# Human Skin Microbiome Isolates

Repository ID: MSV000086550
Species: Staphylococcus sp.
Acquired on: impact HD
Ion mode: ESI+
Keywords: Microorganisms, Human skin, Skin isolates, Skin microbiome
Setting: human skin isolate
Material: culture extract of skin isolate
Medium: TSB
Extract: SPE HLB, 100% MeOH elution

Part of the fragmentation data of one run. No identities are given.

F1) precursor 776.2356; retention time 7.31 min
Mass         Intensity
-------------------------
149.0206     13
194.9818     29
223.0445     41
225.0251     19
281.0374     12
284.9964     32
297.0703     13
299.0493     60
300.0486     14
341.0086     12
355.0593     100
356.0613     41
357.0573     28
358.0596     10
359.0196     35
360.0190     13
361.0182     12
371.0929     34
372.0951     10
373.0786     11
429.0841     23
430.0826     13

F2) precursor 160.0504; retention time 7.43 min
Mass         Intensity
-------------------------
91.0197      3
103.0214     3
105.0375     3
106.0332     3
115.0228     17
117.0271     8
118.0314     3
120.0267     4
130.0362     100
131.0419     6
132.0513     27
133.0267     3
133.0571     3
142.0364     6
143.0453     30
158.0356     3
160.0508     37

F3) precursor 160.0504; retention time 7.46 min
Mass         Intensity
-------------------------
105.0360     4
115.0244     19
116.0230     6
117.0269     14
118.0319     3
120.0254     4
130.0363     100
131.0415     10
132.0522     29
133.0241     3
142.0378     5
143.0460     29
160.0502     34

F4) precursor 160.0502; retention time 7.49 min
Mass         Intensity
-------------------------
103.0216     3
105.0357     5
115.0231     20
116.0305     3
117.0264     11
118.0295     3
130.0360     100
131.0417     6
132.0521     23
140.0219     3
142.0406     4
143.0451     29
158.0355     3
160.0504     23

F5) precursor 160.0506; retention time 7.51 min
Mass         Intensity
-------------------------
102.0132     3
115.0235     15
116.0295     4
117.0265     17
128.0224     3
130.0363     100
131.0403     10
132.0508     21
142.0366     8
143.0457     23
144.0481     4
158.0308     4
160.0507     23

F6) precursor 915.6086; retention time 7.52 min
Mass         Intensity
-------------------------
194.9798     1
299.2464     1
328.2852     1
552.5093     1
645.3522     5
646.3411     1
673.3766     2
915.6080     100

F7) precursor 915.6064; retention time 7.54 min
Mass         Intensity
-------------------------
184.8707     1
194.9816     1
299.2494     2
327.2777     1
645.3464     3
646.3414     2
673.3770     3
674.3765     2
746.4888     1
915.6068     100

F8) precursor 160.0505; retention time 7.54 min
Mass         Intensity
-------------------------
91.0220      4
115.0236     35
116.0209     4
117.0267     27
120.0275     4
130.0361     100
131.0406     8
132.0525     27
142.0378     8
143.0451     28
158.0348     6
160.0501     32

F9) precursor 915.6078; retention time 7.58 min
Mass         Intensity
-------------------------
194.9805     8
645.3450     5
745.4929     5
856.2025     5
857.2027     5
915.6058     100

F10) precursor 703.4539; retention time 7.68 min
Mass         Intensity
-------------------------
176.9713     2
194.9813     100
195.9854     3
355.0612     2
509.4537     17
510.4588     7
511.4636     3
531.4396     2
703.4576     16

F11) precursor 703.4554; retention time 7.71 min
Mass         Intensity
-------------------------
176.9692     2
194.9819     100
195.9852     5
509.4542     22
510.4542     9
531.4395     6
549.4485     2
703.4537     15

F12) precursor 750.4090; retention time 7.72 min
Mass         Intensity
-------------------------
194.9813     3
198.9524     2
379.1116     2
577.5150     4
578.5186     2
693.3491     3
694.3604     3
709.3839     100
710.3878     44
711.3815     44
712.3895     16
713.3918     4
